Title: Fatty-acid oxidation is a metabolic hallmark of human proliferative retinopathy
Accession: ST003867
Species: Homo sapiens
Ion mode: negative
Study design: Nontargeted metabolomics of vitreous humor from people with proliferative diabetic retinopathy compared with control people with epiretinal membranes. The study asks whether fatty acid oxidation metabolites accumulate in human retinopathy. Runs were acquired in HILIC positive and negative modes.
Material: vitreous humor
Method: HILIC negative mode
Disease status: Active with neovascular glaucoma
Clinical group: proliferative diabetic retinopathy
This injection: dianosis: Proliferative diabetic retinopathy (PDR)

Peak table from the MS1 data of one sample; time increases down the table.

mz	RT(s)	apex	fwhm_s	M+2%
195.050	288	2.8e5	3	-
114.999	288	1.9e5	4	-
512.331	288	2.4e5	1	-
118.015	288	1.5e5	10	-
286.105	289	1.4e5	3	-
117.001	289	2.1e5	2	-
469.030	289	1.9e5	5	-
525.344	289	1.7e5	2	-
111.009	290	6.2e5	4	-
141.012	290	7.7e5	8	-
160.912	290	1.0e6	8	-
102.020	290	9.5e5	11	-
101.024	290	7.4e5	12	-
477.024	290	3.2e5	7	-
112.988	290	1.2e6	3	-
147.030	291	6.8e5	9	-
205.036	291	5.5e5	10	-
267.091	291	1.7e5	2	-
443.016	291	4.4e5	7	-
157.014	291	2.1e5	4	-
111.009	291	5.4e5	7	-
174.955	291	5.3e5	2	-
214.082	291	3.0e5	3	-
374.043	292	3.0e5	3	-
158.912	292	1.1e6	7	-
174.017	292	1.0e6	18	-
233.030	292	2.5e5	3	-
113.024	292	1.5e6	11	-
267.018	292	2.3e5	4	-
214.079	292	2.1e5	7	-
143.024	292	1.5e5	9	-
395.021	293	8.0e5	7	-
112.988	293	7.1e5	1	-
383.102	293	2.2e5	4	-
72.993	293	2.8e5	5	-
339.031	293	7.5e5	10	-
73.029	293	3.6e5	15	-
83.014	293	2.3e5	1	-
609.331	293	1.8e5	6	-
131.035	294	2.2e5	2	-
117.008	294	3.1e5	12	-
85.029	294	7.8e5	12	-
128.005	294	1.6e5	3	-
141.012	295	8.3e5	11	-
119.017	295	6.1e5	8	-
212.064	295	4.0e5	21	-
114.999	295	2.8e5	6	-
249.976	295	1.9e5	3	-
191.039	295	1.9e5	3	-
108.996	295	1.2e6	6	-
101.024	295	6.3e5	22	-
147.030	295	5.4e5	5	-
383.102	295	2.8e5	4	-
362.016	295	2.0e5	2	-
122.022	295	1.8e5	4	-
291.007	296	1.4e5	5	-
83.014	296	2.0e5	1	-
218.006	296	1.5e5	2	-
142.999	297	6.6e5	2	-
175.050	297	2.4e5	3	-
224.023	297	3.0e5	11	-
177.047	297	2.7e5	3	-
174.993	297	1.8e5	4	-
489.284	297	1.6e5	3	-
154.947	298	1.6e6	12	-
309.083	298	1.7e5	1	-
141.011	298	8.3e5	4	-
212.083	298	3.3e5	8	-
222.998	298	2.5e5	6	-
146.898	298	1.4e5	1	-
117.001	298	3.4e5	20	-
492.286	298	1.5e5	2	-
617.349	299	1.4e5	2	-
222.976	299	1.3e5	2	-
119.017	299	1.1e6	4	-
537.343	299	3.7e5	17	-
299.063	299	2.2e5	10	-
183.188	299	1.5e5	4	-
609.331	299	1.3e5	2	-
468.286	299	4.4e5	18	-
293.789	299	1.3e5	4	-
276.943	299	1.3e5	5	-
334.144	299	1.3e5	2	-
390.255	299	3.4e5	170	-
286.105	299	3.2e5	11	-
525.343	299	2.2e5	8	-
209.073	299	2.1e5	11	-
481.318	299	1.3e5	3	-
414.255	300	1.4e5	5	-
476.339	300	1.3e5	2	-
461.292	300	1.3e5	2	-
145.098	300	1.9e5	8	-
212.086	300	3.7e5	11	-
434.300	300	3.5e5	16	-
257.070	300	2.7e5	8	-
451.307	300	1.6e5	2	-
83.014	300	1.6e5	2	-
286.046	300	1.4e5	4	-
108.996	301	1.6e6	8	-
200.989	301	9.3e5	12	-
